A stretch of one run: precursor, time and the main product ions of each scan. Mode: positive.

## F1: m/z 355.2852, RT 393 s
picco 111.1145 int. 57
picco 117.0664 int. 59
picco 122.0101 int. 75
picco 123.0830 int. 59
picco 130.0731 int. 100
picco 133.9329 int. 88
picco 159.9033 int. 69
picco 164.1059 int. 75
picco 164.9253 int. 85
picco 185.9226 int. 82
picco 255.1940 int. 79
picco 256.1360 int. 72
picco 294.2229 int. 69
picco 328.2945 int. 72

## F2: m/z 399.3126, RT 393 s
picco 114.0902 int. 94
picco 128.1058 int. 76
picco 165.1222 int. 84
picco 186.1153 int. 86
picco 188.1000 int. 100
picco 200.1415 int. 82
picco 218.1923 int. 86
picco 230.8641 int. 76
picco 231.8662 int. 80
picco 235.0226 int. 92
picco 320.1596 int. 80
picco 341.2798 int. 88
picco 374.2635 int. 88
picco 381.7743 int. 82

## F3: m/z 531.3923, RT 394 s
picco 95.0908 int. 3
picco 131.8268 int. 5
picco 133.1004 int. 4
picco 133.9859 int. 4
picco 251.9677 int. 3
picco 349.1860 int. 8
picco 352.2574 int. 4
picco 365.2244 int. 4
picco 391.7513 int. 5
picco 412.4426 int. 4
picco 426.7107 int. 4
picco 446.2440 int. 4
picco 477.5589 int. 3
picco 531.3870 int. 100

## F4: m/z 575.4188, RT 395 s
picco 125.9770 int. 7
picco 156.9075 int. 7
picco 198.0578 int. 7
picco 205.1079 int. 8
picco 278.1508 int. 7
picco 393.2141 int. 10
picco 430.4230 int. 7
picco 459.1635 int. 6
picco 505.2454 int. 6
picco 507.1036 int. 6
picco 508.2651 int. 6
picco 519.2882 int. 8
picco 573.1619 int. 6
picco 575.4119 int. 100

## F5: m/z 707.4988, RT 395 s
picco 133.0912 int. 11
picco 135.0038 int. 9
picco 189.0265 int. 9
picco 235.0959 int. 8
picco 353.9179 int. 9
picco 361.1584 int. 8
picco 370.1513 int. 9
picco 375.1960 int. 9
picco 405.1671 int. 11
picco 439.1878 int. 9
picco 551.3251 int. 10
picco 649.6141 int. 9
picco 695.2565 int. 9
picco 707.4933 int. 100

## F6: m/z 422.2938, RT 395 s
picco 113.1060 int. 27
picco 121.1039 int. 25
picco 135.9675 int. 25
picco 153.1311 int. 28
picco 181.0780 int. 26
picco 183.0868 int. 25
picco 188.8131 int. 31
picco 202.1400 int. 25
picco 208.1328 int. 46
picco 209.1148 int. 64
picco 221.1200 int. 27
picco 250.1470 int. 100
picco 251.1452 int. 44
picco 422.2886 int. 29

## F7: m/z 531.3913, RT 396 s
picco 104.9894 int. 10
picco 115.0767 int. 17
picco 117.0967 int. 9
picco 133.0661 int. 9
picco 157.1283 int. 10
picco 178.1308 int. 9
picco 228.1026 int. 9
picco 301.1562 int. 11
picco 325.2726 int. 11
picco 356.2696 int. 11
picco 357.1642 int. 10
picco 412.0387 int. 9
picco 425.4908 int. 10
picco 531.3856 int. 100

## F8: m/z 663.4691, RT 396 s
picco 226.1710 int. 11
picco 227.2648 int. 11
picco 243.0849 int. 12
picco 307.1133 int. 11
picco 311.2575 int. 29
picco 377.2291 int. 19
picco 383.1398 int. 11
picco 439.2002 int. 22
picco 495.2708 int. 26
picco 496.2680 int. 12
picco 551.3253 int. 30
picco 552.3331 int. 11
picco 607.3953 int. 21
picco 663.4672 int. 100

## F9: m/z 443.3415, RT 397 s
picco 123.1207 int. 7
picco 151.0743 int. 8
picco 162.1031 int. 7
picco 168.9860 int. 8
picco 209.1237 int. 6
picco 214.0655 int. 9
picco 236.1562 int. 8
picco 296.2203 int. 7
picco 375.8712 int. 8
picco 401.1711 int. 7
picco 404.2104 int. 6
picco 418.3204 int. 6
picco 441.3137 int. 7
picco 443.3368 int. 100

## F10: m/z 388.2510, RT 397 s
picco 91.0586 int. 25
picco 92.9680 int. 27
picco 93.0669 int. 35
picco 121.1033 int. 39
picco 134.0978 int. 41
picco 148.1128 int. 89
picco 149.0269 int. 40
picco 149.0943 int. 65
picco 167.1069 int. 31
picco 176.1092 int. 57
picco 194.1170 int. 30
picco 216.1003 int. 57
picco 276.1219 int. 100
picco 328.2216 int. 29

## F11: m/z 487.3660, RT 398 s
picco 168.0326 int. 14
picco 228.1296 int. 13
picco 263.0173 int. 13
picco 265.1358 int. 15
picco 305.1516 int. 13
picco 309.7405 int. 13
picco 336.8895 int. 16
picco 337.7412 int. 13
picco 342.3177 int. 13
picco 391.7790 int. 14
picco 418.2022 int. 14
picco 446.2652 int. 15
picco 478.9736 int. 17
picco 487.3612 int. 100

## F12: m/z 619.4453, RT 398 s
picco 173.1116 int. 7
picco 216.1672 int. 6
picco 216.9814 int. 6
picco 267.1781 int. 6
picco 269.8687 int. 7
picco 274.1490 int. 7
picco 322.8506 int. 6
picco 333.8280 int. 7
picco 338.1144 int. 6
picco 392.3268 int. 8
picco 507.9961 int. 6
picco 575.3464 int. 7
picco 616.3585 int. 7
picco 619.4410 int. 100

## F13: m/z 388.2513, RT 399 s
picco 93.0730 int. 48
picco 107.0730 int. 27
picco 111.0448 int. 46
picco 134.0962 int. 58
picco 148.1138 int. 65
picco 149.0943 int. 48
picco 167.1090 int. 26
picco 176.1065 int. 100
picco 177.1016 int. 26
picco 194.1176 int. 32
picco 216.0995 int. 89
picco 276.1204 int. 93
picco 277.1233 int. 45
picco 388.2466 int. 49

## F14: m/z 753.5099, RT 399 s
picco 47.0310 int. 11
picco 111.0433 int. 9
picco 144.0801 int. 10
picco 158.9637 int. 9
picco 167.1063 int. 9
picco 176.1068 int. 26
picco 184.8849 int. 9
picco 276.1233 int. 23
picco 380.7100 int. 10
picco 388.0300 int. 9
picco 388.2468 int. 100
picco 389.2505 int. 51
picco 458.2006 int. 9
picco 557.2785 int. 9

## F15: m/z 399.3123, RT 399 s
picco 102.9701 int. 17
picco 139.0741 int. 14
picco 159.1193 int. 18
picco 174.1161 int. 14
picco 175.0172 int. 33
picco 189.1307 int. 14
picco 207.9798 int. 14
picco 222.0267 int. 20
picco 226.8330 int. 21
picco 248.0657 int. 22
picco 350.1541 int. 18
picco 396.4732 int. 18
picco 397.4550 int. 14
picco 399.3065 int. 100

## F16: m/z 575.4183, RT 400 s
picco 175.0391 int. 6
picco 189.1690 int. 6
picco 255.1594 int. 5
picco 260.0435 int. 6
picco 277.0568 int. 5
picco 293.1730 int. 5
picco 294.1721 int. 5
picco 304.2172 int. 5
picco 314.8193 int. 6
picco 358.2560 int. 7
picco 408.2540 int. 6
picco 525.8058 int. 7
picco 543.7969 int. 5
picco 575.4101 int. 100

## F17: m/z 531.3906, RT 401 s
picco 204.9768 int. 5
picco 242.0742 int. 5
picco 252.1100 int. 5
picco 253.0431 int. 6
picco 343.2721 int. 5
picco 362.2676 int. 4
picco 379.2782 int. 5
picco 387.3244 int. 5
picco 446.3955 int. 5
picco 452.9752 int. 7
picco 477.3286 int. 4
picco 498.3396 int. 4
picco 501.1025 int. 4
picco 531.3848 int. 100

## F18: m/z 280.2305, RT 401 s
picco 96.0793 int. 45
picco 120.0832 int. 14
picco 123.1162 int. 30
picco 149.0238 int. 100
picco 150.0905 int. 52
picco 151.0938 int. 40
picco 156.8901 int. 31
picco 184.1143 int. 27
picco 190.8809 int. 35
picco 206.9878 int. 47
picco 210.1264 int. 38
picco 212.0841 int. 27
picco 220.0795 int. 45
picco 230.1029 int. 33

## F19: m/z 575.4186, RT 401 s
picco 101.0584 int. 24
picco 151.0009 int. 21
picco 229.0926 int. 25
picco 234.1235 int. 28
picco 243.9451 int. 21
picco 260.0851 int. 24
picco 279.1942 int. 21
picco 301.1319 int. 21
picco 302.2190 int. 24
picco 365.1447 int. 30
picco 392.9814 int. 23
picco 407.2426 int. 22
picco 467.2723 int. 26
picco 575.4143 int. 100

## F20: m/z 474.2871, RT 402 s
picco 117.8926 int. 32
picco 120.0504 int. 50
picco 121.0681 int. 31
picco 123.0455 int. 49
picco 160.1253 int. 31
picco 174.1282 int. 78
picco 175.1113 int. 67
picco 202.1219 int. 100
picco 220.1319 int. 84
picco 239.1493 int. 44
picco 302.1420 int. 82
picco 362.1481 int. 76
picco 362.1916 int. 41
picco 414.2655 int. 41

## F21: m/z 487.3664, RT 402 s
picco 147.0744 int. 6
picco 193.0869 int. 6
picco 207.8217 int. 4
picco 261.7695 int. 4
picco 297.8665 int. 4
picco 305.2452 int. 7
picco 311.7296 int. 4
picco 317.1858 int. 5
picco 366.9226 int. 5
picco 383.1561 int. 5
picco 429.3705 int. 6
picco 446.4877 int. 6
picco 485.1259 int. 7
picco 487.3598 int. 100

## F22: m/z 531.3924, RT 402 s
picco 72.9720 int. 14
picco 189.0565 int. 14
picco 241.0718 int. 18
picco 251.1311 int. 15
picco 274.1390 int. 17
picco 319.2126 int. 15
picco 385.9232 int. 17
picco 389.8626 int. 19
picco 398.8619 int. 17
picco 445.3362 int. 14
picco 449.1917 int. 15
picco 487.2367 int. 15
picco 529.4259 int. 15
picco 531.3886 int. 100

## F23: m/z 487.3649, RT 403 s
picco 127.0335 int. 16
picco 147.0768 int. 21
picco 150.0679 int. 19
picco 184.0737 int. 15
picco 186.0176 int. 18
picco 213.0996 int. 18
picco 265.0610 int. 15
picco 314.2647 int. 16
picco 331.9141 int. 15
picco 348.1714 int. 17
picco 419.2771 int. 23
picco 460.3156 int. 24
picco 485.3231 int. 34
picco 487.3615 int. 100

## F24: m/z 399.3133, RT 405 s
picco 89.9096 int. 91
picco 106.0647 int. 77
picco 130.0708 int. 82
picco 133.0659 int. 89
picco 173.9084 int. 100
picco 177.0617 int. 75
picco 196.1410 int. 84
picco 202.1796 int. 82
picco 219.1532 int. 86
picco 227.0426 int. 93
picco 251.1690 int. 88
picco 263.0591 int. 97
picco 264.7954 int. 100
picco 335.6557 int. 82

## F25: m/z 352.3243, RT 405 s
picco 122.0628 int. 75
picco 123.1140 int. 83
picco 130.9963 int. 79
picco 151.0986 int. 83
picco 161.1465 int. 66
picco 175.1416 int. 96
picco 186.0664 int. 83
picco 202.1032 int. 100
picco 237.1203 int. 79
picco 267.1670 int. 100
picco 292.1951 int. 77
picco 310.2204 int. 98
picco 339.7704 int. 72
picco 350.1816 int. 77

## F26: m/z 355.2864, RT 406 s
picco 87.0417 int. 29
picco 123.1184 int. 39
picco 126.0574 int. 30
picco 132.0783 int. 33
picco 143.0379 int. 30
picco 186.0936 int. 32
picco 196.1104 int. 32
picco 202.1117 int. 30
picco 214.1119 int. 34
picco 241.1275 int. 37
picco 252.1952 int. 36
picco 286.1406 int. 37
picco 303.1833 int. 41
picco 355.2837 int. 100

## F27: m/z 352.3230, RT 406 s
picco 93.0700 int. 100
picco 109.0992 int. 67
picco 122.1024 int. 83
picco 130.0788 int. 81
picco 131.0875 int. 81
picco 131.9868 int. 60
picco 147.1155 int. 69
picco 151.0057 int. 90
picco 195.1361 int. 93
picco 299.2800 int. 60
picco 303.1729 int. 60
picco 312.7988 int. 66
picco 337.1415 int. 93
picco 350.1947 int. 74

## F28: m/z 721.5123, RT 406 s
picco 275.1879 int. 6
picco 369.3667 int. 7
picco 371.1897 int. 7
picco 374.2751 int. 7
picco 383.1406 int. 7
picco 413.2715 int. 6
picco 441.2816 int. 6
picco 467.3065 int. 7
picco 495.3095 int. 6
picco 501.4766 int. 7
picco 520.3113 int. 6
picco 608.4000 int. 6
picco 685.4275 int. 10
picco 721.5083 int. 100

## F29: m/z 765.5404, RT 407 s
picco 182.9791 int. 28
picco 253.1190 int. 23
picco 277.1393 int. 25
picco 288.9113 int. 24
picco 295.9974 int. 25
picco 375.2908 int. 25
picco 376.3109 int. 21
picco 387.2420 int. 25
picco 395.8390 int. 21
picco 462.7828 int. 24
picco 511.1812 int. 26
picco 543.3137 int. 21
picco 567.7997 int. 25
picco 765.5367 int. 100

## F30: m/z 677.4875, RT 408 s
picco 271.0993 int. 6
picco 293.1621 int. 5
picco 363.1657 int. 5
picco 389.9884 int. 5
picco 413.2755 int. 5
picco 439.1960 int. 9
picco 452.8479 int. 6
picco 518.3564 int. 6
picco 552.3321 int. 5
picco 557.4235 int. 5
picco 608.4384 int. 5
picco 614.3614 int. 5
picco 674.3890 int. 6
picco 677.4787 int. 100

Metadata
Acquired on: maXis
Study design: A library of known pharmacologically active compounds was pooled by plate row and analysed by LC-MS/MS to build reference spectra for a spectral library. Each run holds a pool of compounds from one library stock plate, with no biological comparison.
Sample: dose: 10 µM; extract: methanol; run type: standard
Title: NIH Pharmacologically Active Library
